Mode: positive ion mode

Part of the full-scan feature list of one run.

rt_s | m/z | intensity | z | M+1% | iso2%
94 | 1413.129 | 3.2e1 | - | - | -
95 | 1102.085 | 7.0e1 | - | - | -
95 | 695.046 | 6.3e1 | - | - | -
95 | 661.102 | 6.1e1 | - | - | -
95 | 889.011 | 5.8e1 | 1 | 42 | -
95 | 647.015 | 5.1e1 | - | - | -
95 | 906.049 | 3.6e1 | - | - | -
95 | 656.145 | 3.2e1 | - | - | -
95 | 998.166 | 1.0e2 | 1 | 35 | 36
95 | 319.044 | 4.9e1 | - | - | -
95 | 647.004 | 4.7e1 | - | - | -
95 | 262.077 | 3.9e1 | - | - | -
95 | 577.021 | 3.3e1 | - | - | -
95 | 1170.040 | 3.2e1 | - | - | -
96 | 757.037 | 6.7e1 | - | - | -
96 | 451.026 | 3.4e1 | - | - | -
96 | 559.167 | 3.2e1 | - | - | -
96 | 567.053 | 6.6e1 | - | - | -
96 | 889.031 | 5.3e1 | 1 | 40 | -
96 | 1078.114 | 4.1e1 | - | - | -
96 | 736.110 | 3.5e1 | - | - | -
97 | 663.081 | 1.0e2 | - | - | -
97 | 972.197 | 5.4e1 | 1 | 45 | 28
97 | 1104.075 | 3.4e1 | - | - | -
98 | 454.994 | 3.8e1 | - | - | -
98 | 612.080 | 3.2e1 | - | - | -
98 | 304.044 | 8.1e1 | 1 | 25 | -
98 | 320.045 | 5.5e1 | - | - | -
99 | 304.048 | 8.3e1 | - | - | -
99 | 130.051 | 1.2e2 | - | - | -
99 | 412.959 | 3.9e1 | - | - | -
100 | 415.966 | 4.5e1 | - | - | -
100 | 336.007 | 3.5e1 | - | - | -
101 | 308.095 | 5.1e1 | - | - | -
102 | 256.966 | 8.6e1 | - | - | -
102 | 228.011 | 5.4e1 | - | - | -
102 | 298.013 | 5.3e1 | - | - | -
102 | 215.946 | 4.1e1 | - | - | -
102 | 277.034 | 4.1e1 | - | - | -
102 | 256.127 | 3.6e1 | - | - | -
104 | 502.122 | 4.4e1 | - | - | -
106 | 145.934 | 4.2e1 | - | - | -
107 | 286.092 | 4.5e1 | - | - | -
108 | 130.011 | 3.4e1 | - | - | -
109 | 600.177 | 4.2e1 | - | - | -
110 | 333.139 | 3.7e1 | - | - | -
111 | 470.116 | 5.5e1 | - | - | -
111 | 309.028 | 3.6e1 | - | - | -
112 | 482.107 | 1.0e2 | - | - | -
112 | 213.986 | 4.2e1 | - | - | -
112 | 241.155 | 3.3e1 | - | - | -
113 | 312.132 | 8.8e1 | - | - | -
113 | 666.076 | 6.5e1 | - | - | -
113 | 275.564 | 5.2e1 | 2 | 31 | -
113 | 308.579 | 4.4e1 | - | - | -
113 | 213.980 | 3.9e1 | - | - | -
113 | 130.052 | 9.9e1 | - | - | -
113 | 298.568 | 6.5e1 | 2 | 31 | -
113 | 101.023 | 6.1e1 | - | - | -
113 | 409.093 | 5.7e1 | - | - | -
113 | 320.097 | 4.5e1 | - | - | -
113 | 319.070 | 3.7e1 | - | - | -
113 | 123.046 | 3.3e1 | - | - | -
114 | 538.134 | 8.4e1 | 1 | 37 | -
114 | 136.077 | 8.2e1 | - | - | -
114 | 320.089 | 4.5e1 | - | - | -
114 | 113.023 | 3.8e1 | - | - | -
115 | 166.071 | 7.8e1 | - | - | -
115 | 328.126 | 4.6e1 | - | - | -
117 | 130.969 | 6.3e1 | - | - | -
117 | 130.010 | 3.3e1 | - | - | -
118 | 286.092 | 6.1e1 | - | - | -
119 | 308.091 | 4.4e1 | - | - | -
119 | 176.041 | 3.4e1 | - | - | -
120 | 138.092 | 6.5e1 | - | - | -
121 | 307.083 | 8.4e1 | - | - | -
122 | 143.037 | 3.6e1 | - | - | -
122 | 164.076 | 8.5e1 | - | - | -
122 | 116.070 | 6.5e1 | - | - | -
122 | 152.057 | 3.3e1 | - | - | -
123 | 148.054 | 4.2e1 | - | - | -
123 | 180.072 | 3.2e1 | - | - | -
124 | 616.204 | 3.8e1 | - | - | -
125 | 140.035 | 1.2e2 | - | - | -
125 | 102.128 | 3.7e1 | - | - | -
128 | 186.958 | 5.5e1 | - | - | -
128 | 130.010 | 3.2e1 | - | - | -
130 | 229.158 | 3.9e1 | - | - | -
130 | 111.022 | 3.4e1 | - | - | -
130 | 210.075 | 3.4e1 | - | - | -
131 | 342.143 | 8.3e1 | - | - | -
131 | 286.090 | 4.8e1 | - | - | -
131 | 130.007 | 3.2e1 | - | - | -
132 | 145.932 | 3.2e1 | - | - | -
133 | 523.191 | 3.4e1 | - | - | -
134 | 233.984 | 1.1e2 | - | - | -
134 | 325.113 | 7.9e1 | - | - | -
134 | 163.064 | 5.2e1 | - | - | -
134 | 287.114 | 1.1e2 | 1 | 16 | -
134 | 451.133 | 9.9e1 | - | - | -
134 | 127.040 | 9.6e1 | - | - | -
134 | 307.081 | 5.2e1 | - | - | -
134 | 955.218 | 4.9e1 | 1 | 80 | -
135 | 287.109 | 1.0e2 | - | - | -
135 | 427.978 | 5.1e1 | - | - | -
135 | 348.019 | 4.5e1 | - | - | -
135 | 695.100 | 3.2e1 | - | - | -
135 | 347.014 | 5.3e1 | - | - | -
136 | 553.207 | 6.0e1 | - | - | -
136 | 480.095 | 4.4e1 | - | - | -
136 | 174.971 | 5.3e1 | - | - | -
138 | 323.068 | 5.3e1 | 2 | 38 | -
142 | 146.061 | 1.0e2 | - | - | -
142 | 403.118 | 4.9e1 | - | - | -
144 | 223.052 | 4.5e1 | - | - | -
144 | 117.038 | 3.4e1 | - | - | -
145 | 191.038 | 4.2e1 | - | - | -
145 | 163.044 | 3.6e1 | - | - | -
145 | 208.061 | 3.4e1 | - | - | -
145 | 197.052 | 3.3e1 | - | - | -
145 | 508.153 | 7.7e1 | - | - | -
146 | 211.082 | 9.0e1 | - | - | -
146 | 552.171 | 4.7e1 | - | - | -
147 | 125.025 | 1.1e2 | - | - | -
147 | 322.115 | 6.2e1 | - | - | -
147 | 357.997 | 1.1e2 | - | - | -
147 | 143.038 | 4.9e1 | - | - | -
150 | 102.014 | 3.7e1 | - | - | -
151 | 508.152 | 6.4e1 | - | - | -
152 | 342.005 | 8.0e1 | - | - | -
152 | 109.029 | 7.1e1 | - | - | -
152 | 382.010 | 3.3e1 | - | - | -
152 | 381.002 | 1.1e2 | - | - | -
152 | 118.033 | 8.1e1 | - | - | -
152 | 148.027 | 6.5e1 | - | - | -
153 | 166.039 | 6.2e1 | - | - | -
154 | 121.087 | 7.5e1 | - | - | -
154 | 149.061 | 3.2e1 | - | - | -
154 | 167.092 | 1.2e2 | - | - | -
154 | 131.053 | 3.6e1 | - | - | -
155 | 369.129 | 3.6e1 | - | - | -
155 | 236.134 | 3.4e1 | - | - | -
158 | 158.082 | 1.0e2 | - | - | -
158 | 342.115 | 3.7e1 | - | - | -
159 | 358.089 | 6.9e1 | - | - | -
159 | 195.127 | 3.5e1 | - | - | -
160 | 162.056 | 6.6e1 | - | - | -
165 | 228.050 | 5.5e1 | - | - | -
165 | 182.047 | 5.1e1 | - | - | -
165 | 253.065 | 5.9e1 | - | - | -
165 | 210.043 | 3.2e1 | - | - | -
169 | 174.970 | 7.4e1 | - | - | -
169 | 453.060 | 7.1e1 | - | - | -
169 | 375.036 | 6.1e1 | - | - | -
169 | 314.012 | 5.3e1 | - | - | -
169 | 374.032 | 4.9e1 | - | - | -
169 | 315.018 | 4.7e1 | - | - | -
170 | 225.078 | 5.0e1 | - | - | -
172 | 355.112 | 1.0e2 | - | - | -
173 | 319.132 | 3.6e1 | - | - | -
174 | 193.148 | 5.3e1 | - | - | -
176 | 130.968 | 9.7e1 | - | - | -
177 | 128.953 | 7.8e1 | - | - | -
177 | 102.016 | 4.5e1 | - | - | -
179 | 435.025 | 5.8e1 | - | - | -
179 | 405.059 | 5.7e1 | - | - | -
179 | 434.018 | 1.2e2 | - | - | -
179 | 284.996 | 9.3e1 | - | - | -
181 | 110.018 | 3.2e1 | - | - | -
181 | 239.149 | 5.0e1 | - | - | -
181 | 310.160 | 3.8e1 | - | - | -
183 | 158.004 | 9.9e1 | - | - | -
184 | 154.990 | 4.0e1 | - | - | -
185 | 102.014 | 3.6e1 | - | - | -
186 | 186.959 | 7.3e1 | - | - | -
187 | 128.953 | 8.1e1 | - | - | -
187 | 111.021 | 4.8e1 | - | - | -
189 | 250.149 | 8.0e1 | - | - | -
189 | 456.148 | 3.2e1 | - | - | -
190 | 102.017 | 3.8e1 | - | - | -
191 | 626.063 | 1.0e2 | - | - | -
191 | 382.024 | 7.6e1 | - | - | -
191 | 423.046 | 4.7e1 | - | - | -
192 | 339.991 | 1.1e2 | - | - | -
192 | 137.024 | 4.8e1 | - | - | -
192 | 381.019 | 4.7e1 | - | - | -
192 | 370.066 | 3.6e1 | - | - | -
192 | 713.109 | 3.2e1 | - | - | -
193 | 211.062 | 1.0e2 | - | - | -
193 | 413.143 | 5.8e1 | - | - | -
193 | 427.036 | 4.1e1 | - | - | -
193 | 173.025 | 5.1e1 | - | - | -
196 | 102.014 | 3.4e1 | - | - | -
198 | 732.270 | 3.6e1 | - | - | -
199 | 186.957 | 7.2e1 | - | - | -
200 | 1041.156 | 1.1e2 | - | - | -
200 | 518.087 | 4.5e1 | - | - | -
200 | 436.148 | 4.2e1 | - | - | -
200 | 798.130 | 3.7e1 | - | - | -
201 | 185.123 | 9.7e1 | - | - | -
